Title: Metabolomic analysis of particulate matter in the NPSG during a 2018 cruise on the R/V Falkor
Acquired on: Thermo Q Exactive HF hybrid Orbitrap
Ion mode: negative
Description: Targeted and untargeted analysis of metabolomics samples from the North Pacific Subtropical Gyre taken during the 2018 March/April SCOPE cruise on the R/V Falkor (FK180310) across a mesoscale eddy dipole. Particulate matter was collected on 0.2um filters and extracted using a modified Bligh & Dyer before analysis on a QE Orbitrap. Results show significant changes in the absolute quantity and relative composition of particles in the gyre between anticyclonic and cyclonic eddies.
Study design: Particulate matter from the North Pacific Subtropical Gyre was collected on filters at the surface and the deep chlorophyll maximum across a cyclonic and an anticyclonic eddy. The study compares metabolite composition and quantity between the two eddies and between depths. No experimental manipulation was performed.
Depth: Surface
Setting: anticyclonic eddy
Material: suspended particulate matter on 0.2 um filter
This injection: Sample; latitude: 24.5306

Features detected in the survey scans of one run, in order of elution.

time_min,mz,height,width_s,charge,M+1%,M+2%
6.95,172.957,2.9e5,101,-,-,-
6.95,61.009,1.6e5,16,-,-,-
6.95,123.901,1.6e5,58,-,-,-
6.95,286.923,1.1e5,12,-,-,-
6.97,249.098,1.4e5,23,-,-,-
6.97,227.129,1.3e5,28,-,-,-
6.97,259.920,1.1e5,9,-,-,-
7.00,99.019,1.8e5,12,-,-,-
7.00,100.039,1.2e5,14,-,-,-
7.00,125.035,9.9e4,7,-,-,-
7.01,305.125,1.3e5,19,-,-,-
7.03,60.957,2.0e5,6,-,-,-
7.04,60.870,5.3e5,5,-,-,-
7.04,124.121,2.1e5,13,-,-,-
7.04,303.145,1.5e5,21,-,-,-
7.04,114.019,1.4e5,8,-,-,-
7.06,123.055,3.6e5,9,-,-,-
7.06,65.997,3.1e5,7,-,-,-
7.06,61.017,2.1e5,10,-,-,-
7.06,134.071,1.2e5,9,-,-,-
7.07,162.067,2.4e5,5,-,-,-
7.07,216.089,1.9e5,7,-,-,-
7.07,190.073,1.5e5,6,-,-,-
7.07,183.067,1.3e5,6,-,-,-
7.07,172.062,1.2e5,9,-,-,-
7.09,246.930,7.8e5,6,-,-,-
7.09,184.967,4.6e5,5,-,-,-
7.09,145.983,4.3e5,5,-,-,-
7.09,182.955,3.6e5,6,-,-,-
7.09,206.937,1.9e5,4,-,-,-
7.09,172.976,1.8e5,27,-,-,-
7.09,156.942,1.6e5,15,-,-,-
7.09,352.894,1.6e5,4,-,-,-
7.09,124.001,1.6e5,12,-,-,-
7.09,238.948,1.4e5,14,-,-,-
7.09,134.981,1.2e5,8,-,-,-
7.09,336.889,1.2e5,6,-,-,-
7.09,116.071,1.1e5,13,-,-,-
7.09,241.108,9.5e4,5,-,-,-
7.12,213.073,1.1e5,5,-,-,-
7.14,61.027,2.7e5,28,-,-,-
7.14,61.009,1.8e5,13,-,-,-
7.14,90.009,1.6e5,8,-,-,-
7.14,74.024,1.3e5,16,-,-,-
7.17,68.013,6.8e5,6,-,-,-
7.17,92.024,6.8e5,5,-,-,-
7.17,118.040,4.5e5,5,-,-,-
7.17,131.035,4.5e5,12,-,-,-
7.17,133.051,4.2e5,5,-,-,-
7.17,122.035,3.5e5,6,-,-,-
7.17,110.035,3.4e5,11,-,-,-
7.17,124.051,3.1e5,7,-,-,-
7.17,95.024,2.6e5,5,-,-,-
7.17,96.056,2.2e5,5,-,-,-
7.17,198.078,2.0e5,12,-,-,-
7.17,93.008,1.7e5,9,-,-,-
7.17,146.035,1.3e5,4,-,-,-
7.18,305.679,7.4e5,40,-,-,-
7.18,114.935,4.7e5,20,-,-,-
7.18,299.685,3.9e5,35,-,-,-
7.18,146.071,1.6e5,8,-,-,-
7.18,111.044,9.9e4,14,-,-,-
7.20,103.039,1.3e5,33,-,-,-
7.21,134.960,1.5e5,27,-,-,-
7.23,307.678,1.7e5,39,-,-,-
7.26,60.870,7.0e5,6,-,-,-
7.26,60.967,6.8e5,6,-,-,-
7.26,60.957,2.9e5,41,-,-,-
7.26,60.974,2.0e5,16,-,-,-
7.26,61.009,1.5e5,19,-,-,-
7.26,347.172,1.1e5,10,-,-,-
7.26,257.140,1.0e5,7,-,-,-
7.27,390.822,3.3e5,23,-,-,-
7.27,142.962,2.2e5,38,-,-,-
7.27,60.974,1.7e5,9,-,-,-
7.27,226.761,1.5e5,8,-,-,-
7.27,83.049,1.2e5,10,-,-,-
7.29,169.849,4.1e5,40,-,-,-
7.29,179.844,2.4e5,27,-,-,-
7.29,171.847,1.4e5,14,-,-,-
7.29,119.034,1.1e5,13,-,-,-
7.29,143.920,1.0e5,9,-,-,-
7.30,394.818,1.7e5,25,-,-,-
7.32,82.029,6.0e5,4,-,-,-
7.32,392.820,4.2e5,29,-,-,-
7.32,330.862,1.9e5,18,-,-,-
7.32,257.103,1.2e5,5,-,-,-
7.33,61.017,6.0e5,10,-,-,-
7.33,90.970,3.9e5,80,-,-,-
7.33,302.683,1.9e5,14,-,-,-
7.33,137.940,1.4e5,9,-,-,-
7.35,306.678,2.0e5,41,-,-,-
7.35,80.902,1.6e5,7,-,-,-
7.35,219.124,1.3e5,14,-,-,-
7.35,155.070,1.2e5,13,-,-,-
7.35,249.098,9.8e4,16,-,-,-
7.36,284.733,2.1e5,9,-,-,-
7.36,118.910,1.4e5,29,-,-,-
7.38,66.009,4.6e5,6,-,-,-
7.38,287.070,3.2e5,15,-,-,-
7.38,95.024,3.1e5,7,-,-,-
7.38,96.056,2.0e5,9,-,-,-
7.38,286.731,1.8e5,28,-,-,-
7.38,134.071,1.7e5,8,-,-,-
7.38,84.008,1.6e5,39,-,-,-
7.38,171.138,1.3e5,9,-,-,-
7.38,388.640,9.7e4,6,-,-,-
7.40,61.017,3.2e5,13,-,-,-
7.40,227.335,2.8e5,27,-,-,-
7.40,158.844,2.2e5,24,-,-,-
7.40,185.154,1.3e5,14,-,-,-
7.40,178.848,1.3e5,17,-,-,-
7.41,82.040,5.7e5,6,-,-,-
7.41,78.931,1.4e5,25,-,-,-
7.43,92.024,7.5e5,6,-,-,-
7.43,148.051,5.8e5,6,-,-,-
7.43,120.056,5.5e5,7,-,-,-
7.43,150.066,4.6e5,6,-,-,-
7.43,163.062,4.0e5,6,-,-,-
7.43,123.055,4.0e5,18,-,-,-
7.43,162.066,3.3e5,6,-,-,-
7.43,149.046,2.6e5,10,-,-,-
7.43,147.067,2.6e5,7,-,-,-
7.43,332.860,1.9e5,49,-,-,-
7.43,103.039,1.5e5,25,-,-,-
7.44,252.884,6.1e5,47,-,-,-
7.44,114.935,4.8e5,29,-,-,-
7.44,176.849,1.6e5,26,-,-,-
7.46,227.331,1.5e5,8,-,-,-
7.47,78.905,1.3e5,15,-,-,-
7.49,265.737,3.4e5,15,-,-,-
7.49,135.970,1.4e5,16,-,-,-
7.52,68.013,7.6e5,5,-,-,-
7.52,82.029,7.0e5,5,-,-,-
7.52,60.870,6.6e5,4,-,-,-
7.52,254.882,6.1e5,47,-,-,-
7.52,65.013,5.9e5,6,-,-,-
7.52,120.056,5.9e5,5,-,-,-
7.52,148.051,5.3e5,5,-,-,-
7.52,105.045,5.2e5,15,-,-,-
7.52,136.051,5.1e5,5,-,-,-
7.52,134.035,4.8e5,8,-,-,-
7.52,121.051,4.8e5,6,-,-,-
7.52,159.066,4.4e5,104,-,-,-
7.52,65.997,4.3e5,16,-,-,-
7.52,131.035,3.9e5,16,-,-,-
7.52,157.051,3.7e5,16,-,-,-
7.52,138.066,3.3e5,7,-,-,-
7.52,167.851,3.2e5,16,-,-,-
7.52,146.071,2.2e5,5,-,-,-
7.52,165.077,1.4e5,9,-,-,-
7.53,130.040,4.5e5,6,-,-,-
7.53,171.067,4.4e5,6,-,-,-
7.53,133.051,3.3e5,8,-,-,-
7.53,144.056,2.3e5,15,-,-,-
7.53,145.983,1.3e5,8,-,-,-
7.53,80.729,9.9e4,7,-,-,-
7.55,80.964,3.5e5,18,-,-,-
7.55,61.027,2.7e5,32,-,-,-
7.55,141.965,1.6e5,20,-,-,-
7.55,120.908,1.4e5,25,-,-,-
7.55,185.154,1.1e5,6,-,-,-
7.56,60.870,6.0e5,17,-,-,-
7.56,94.913,5.9e5,4,-,-,-
7.56,224.763,4.3e5,44,-,-,-
7.56,80.929,1.7e5,27,-,-,-
7.58,160.842,4.1e5,26,-,-,-
7.58,201.113,1.8e5,20,-,-,-
7.58,317.161,1.6e5,37,-,-,-
7.58,300.684,1.3e5,8,-,-,-
7.59,75.993,4.4e5,70,-,-,-
7.59,132.983,3.9e5,31,-,-,-
7.59,298.686,3.4e5,5,-,-,-
7.59,296.689,2.7e5,27,-,-,-
7.59,228.932,2.3e5,10,-,-,-
7.59,302.682,2.2e5,23,-,-,-
7.59,171.847,1.3e5,9,-,-,-
7.61,222.765,5.6e5,42,-,-,-
7.61,60.016,1.3e5,8,-,-,-
7.61,78.905,1.2e5,13,-,-,-
7.61,156.942,1.1e5,10,-,-,-
7.61,226.761,1.0e5,7,-,-,-
7.62,304.681,2.2e5,41,-,-,-
7.62,181.842,2.1e5,35,-,-,-
7.62,134.981,1.3e5,15,-,-,-
7.64,134.960,1.5e5,23,-,-,-
7.66,131.035,4.1e5,5,-,-,-
7.66,115.075,3.4e5,52,-,-,-
7.66,171.102,1.7e5,33,-,-,-
7.66,101.034,1.3e5,28,-,-,-
7.66,121.028,1.2e5,36,-,-,-
7.67,157.015,1.1e5,10,-,-,-
7.69,82.029,6.9e5,4,-,-,-
7.69,86.024,4.0e5,8,-,-,-
7.69,111.055,4.0e5,12,-,-,-
7.69,82.040,4.0e5,7,-,-,-
7.69,95.024,2.9e5,7,-,-,-
7.69,61.027,2.6e5,17,-,-,-
7.69,125.035,2.2e5,14,-,-,-
7.69,61.004,1.9e5,27,-,-,-
7.69,60.979,1.6e5,21,-,-,-
7.69,89.023,1.5e5,38,-,-,-
7.69,199.097,8.7e4,15,-,-,-
7.70,172.976,1.3e5,6,-,-,-
7.70,136.076,1.2e5,26,-,-,-
7.70,293.176,1.1e5,12,-,-,-
7.72,245.103,1.6e5,11,-,-,-
7.72,83.049,1.3e5,12,-,-,-
7.73,60.974,1.8e5,29,-,-,-
7.73,300.684,9.6e4,7,-,-,-
7.75,61.036,3.0e5,65,-,-,-
7.75,220.767,2.5e5,40,-,-,-
7.75,61.010,1.4e5,7,-,-,-
7.75,273.098,1.4e5,22,-,-,-
7.75,275.150,1.2e5,7,-,-,-
7.75,180.925,1.1e5,8,-,-,-
7.75,60.016,1.1e5,44,-,-,-
7.75,241.108,1.1e5,12,-,-,-
7.76,76.990,4.8e5,90,-,-,-
7.76,60.957,3.0e5,32,-,-,-
7.76,138.066,1.9e5,20,-,-,-
7.76,97.040,1.7e5,8,-,-,-
7.76,284.268,1.6e5,19,-,-,-
7.76,96.056,1.6e5,13,-,-,-
7.76,227.129,1.0e5,8,-,-,-
7.78,205.071,7.6e5,118,-,-,-
7.78,123.901,1.8e5,16,-,-,-
7.78,155.070,1.3e5,15,-,-,-
7.79,82.029,5.6e5,5,-,-,-
7.79,96.911,4.6e5,8,-,-,-
7.79,66.009,4.5e5,13,-,-,-
7.79,136.051,3.9e5,6,-,-,-
7.79,110.035,3.6e5,7,-,-,-
7.79,107.024,3.3e5,4,-,-,-
7.81,255.736,1.5e5,7,-,-,-
7.81,149.046,1.1e5,44,-,-,-
7.82,253.093,3.1e5,14,-,-,-
7.84,60.967,5.1e5,7,-,-,-
7.84,259.732,3.6e5,12,-,-,-
7.84,346.872,1.5e5,11,-,-,-
7.84,261.729,1.5e5,13,-,-,-
7.84,245.103,1.4e5,26,-,-,-
7.84,226.761,1.4e5,12,-,-,-
7.84,275.114,1.1e5,16,-,-,-
7.84,171.138,1.0e5,11,-,-,-
7.85,60.983,7.4e5,16,-,-,-
7.85,257.734,3.2e5,14,-,-,-
7.85,213.784,1.9e5,17,-,-,-
7.85,129.091,1.4e5,28,-,-,-
7.85,140.933,1.1e5,8,-,-,-
7.87,61.010,1.7e5,28,-,-,-
7.87,114.019,1.3e5,11,-,-,-
7.88,136.891,5.3e5,30,-,-,-
7.88,128.034,1.1e5,41,-,-,-
7.90,162.840,2.0e5,18,-,-,-
7.90,198.924,1.8e5,12,-,-,-
7.90,135.970,1.5e5,37,-,-,-
7.90,119.034,1.3e5,22,-,-,-
7.90,132.899,9.6e4,19,-,-,-
7.90,211.786,9.6e4,16,-,-,-
7.91,61.027,2.0e5,16,-,-,-
7.93,215.781,1.5e5,14,-,-,-
7.93,155.070,1.1e5,9,-,-,-
7.93,132.919,1.1e5,7,-,-,-
7.95,171.067,6.3e5,5,-,-,-
7.95,130.040,6.0e5,6,-,-,-
7.95,131.035,5.5e5,4,-,-,-
7.95,105.045,5.4e5,5,-,-,-
7.95,157.051,5.3e5,6,-,-,-
7.95,118.040,4.4e5,7,-,-,-
7.95,134.035,4.2e5,6,-,-,-
7.95,144.056,3.3e5,4,-,-,-
7.95,90.009,3.0e5,5,-,-,-
7.95,147.067,2.6e5,6,-,-,-
7.95,180.812,2.2e5,17,-,-,-
7.95,137.035,1.7e5,7,-,-,-
7.95,121.040,1.6e5,25,-,-,-
7.95,96.056,1.6e5,13,-,-,-
7.95,119.024,1.4e5,16,-,-,-
7.95,113.060,1.4e5,13,-,-,-
7.95,199.860,1.3e5,11,-,-,-
7.95,191.093,1.1e5,12,-,-,-
7.96,120.056,6.5e5,5,-,-,-
7.96,148.051,5.2e5,8,-,-,-
7.96,133.051,3.8e5,5,-,-,-
7.96,186.078,3.3e5,5,-,-,-
7.96,176.817,2.9e5,19,-,-,-
7.96,198.078,2.6e5,6,-,-,-
7.96,173.082,2.4e5,15,-,-,-
7.96,135.894,2.1e5,24,-,-,-
7.96,146.071,2.0e5,22,-,-,-
7.96,172.062,1.8e5,6,-,-,-
7.96,160.051,1.6e5,8,-,-,-
7.96,202.073,1.4e5,7,-,-,-
7.96,191.056,1.0e5,5,-,-,-
7.98,178.815,4.5e5,18,-,-,-
7.98,241.108,8.9e4,6,-,-,-
7.99,264.737,5.3e5,16,-,-,-
7.99,262.739,4.7e5,17,-,-,-
7.99,61.037,1.0e5,5,-,-,-
7.99,307.140,9.3e4,7,-,-,-
8.01,76.958,2.8e5,41,-,-,-
8.01,99.019,1.8e5,33,-,-,-
8.01,374.869,1.8e5,24,-,-,-
8.02,216.791,6.5e5,19,-,-,-
8.02,222.784,3.6e5,21,-,-,-
8.02,266.735,2.1e5,15,-,-,-
8.02,219.790,1.9e5,17,-,-,-
8.02,376.867,1.6e5,23,-,-,-
8.04,74.961,7.0e5,39,-,-,-
8.04,201.858,1.6e5,15,-,-,-
8.04,101.023,1.1e5,30,-,-,-
8.04,156.872,9.5e4,26,-,-,-
8.05,260.741,1.5e5,19,-,-,-
8.05,132.951,1.4e5,34,-,-,-
8.05,171.138,9.5e4,16,-,-,-
8.05,291.145,8.7e4,25,-,-,-
8.07,217.792,1.2e5,15,-,-,-
8.07,60.980,1.2e5,6,-,-,-
8.08,356.858,1.3e5,18,-,-,-
8.10,145.051,7.7e5,9,-,-,-
8.10,131.035,6.1e5,4,-,-,-
8.10,136.051,4.1e5,5,-,-,-
8.10,122.035,4.0e5,5,-,-,-
8.10,133.051,4.0e5,5,-,-,-
8.10,107.043,3.9e5,10,-,-,-
8.10,140.872,2.4e5,56,-,-,-
8.10,147.067,2.3e5,5,-,-,-
8.10,93.008,2.3e5,7,-,-,-
8.10,116.024,2.0e5,5,-,-,-
8.10,162.066,1.8e5,15,-,-,-
8.10,213.089,1.3e5,5,-,-,-
8.11,92.024,5.3e5,5,-,-,-
8.11,60.870,4.1e5,9,-,-,-
8.11,66.009,2.3e5,8,-,-,-
8.11,108.019,2.1e5,3,-,-,-
8.11,111.019,1.5e5,6,-,-,-
8.11,69.008,1.3e5,6,-,-,-
8.11,150.950,1.2e5,41,-,-,-
8.11,97.040,1.1e5,9,-,-,-
8.11,152.046,1.1e5,12,-,-,-
8.13,75.008,1.5e5,35,-,-,-
8.13,96.008,9.5e4,17,-,-,-
8.14,171.831,1.4e5,27,-,-,-
8.14,221.787,1.2e5,15,-,-,-
8.14,358.856,1.2e5,24,-,-,-
8.14,209.934,9.5e4,10,-,-,-
8.16,138.874,7.7e5,53,-,-,-
8.16,286.912,1.8e5,38,-,-,-
8.16,150.918,1.2e5,31,-,-,-
8.19,60.983,6.3e5,4,-,-,-
8.20,178.833,4.3e5,26,-,-,-
8.20,268.762,8.7e4,9,-,-,-
8.22,60.869,3.1e5,7,-,-,-
8.22,152.883,2.1e5,18,-,-,-
8.22,61.003,1.4e5,7,-,-,-
8.23,60.967,5.9e5,4,-,-,-
8.23,61.017,4.4e5,7,-,-,-
8.23,217.072,8.7e4,13,-,-,-
8.25,120.056,5.3e5,5,-,-,-
8.25,131.035,5.1e5,4,-,-,-
8.25,171.067,4.6e5,5,-,-,-
8.25,118.040,4.3e5,4,-,-,-
8.25,133.051,3.4e5,5,-,-,-
8.25,134.035,3.3e5,10,-,-,-
8.25,144.056,1.8e5,5,-,-,-
8.25,90.009,1.6e5,12,-,-,-
8.25,216.089,1.4e5,15,-,-,-
8.25,171.102,1.2e5,11,-,-,-
8.25,333.156,1.1e5,26,-,-,-
8.25,146.035,1.1e5,14,-,-,-
8.25,133.040,1.1e5,13,-,-,-
8.25,288.909,1.0e5,27,-,-,-
8.26,61.017,3.6e5,4,-,-,-
8.26,167.836,1.8e5,30,-,-,-
8.30,169.833,2.0e5,27,-,-,-
8.30,313.909,1.4e5,30,-,-,-
8.30,227.336,1.3e5,38,-,-,-
8.30,149.994,1.1e5,27,-,-,-
8.30,121.040,1.0e5,16,-,-,-
8.30,152.915,9.7e4,36,-,-,-
8.30,61.010,9.2e4,17,-,-,-
8.31,226.809,1.9e5,27,-,-,-
8.31,311.912,1.3e5,30,-,-,-
8.31,212.862,9.6e4,37,-,-,-
8.33,208.934,4.7e5,37,-,-,-
8.33,330.919,4.6e5,34,1,30,42
8.33,188.879,2.0e5,42,-,-,-
8.33,210.931,2.0e5,36,-,-,-
8.33,61.027,1.6e5,22,-,-,-
8.33,234.931,9.5e4,27,-,-,-
8.33,121.028,8.9e4,27,-,-,-
8.34,136.877,7.0e5,51,-,-,-
8.34,314.906,2.2e5,27,-,-,-
8.34,154.880,1.3e5,27,-,-,-
8.34,336.899,1.2e5,25,-,-,-
8.34,214.859,1.1e5,31,-,-,-
8.36,222.815,1.2e5,19,-,-,-
8.37,312.909,5.6e5,33,-,-,-
8.37,131.035,3.3e5,8,-,-,-
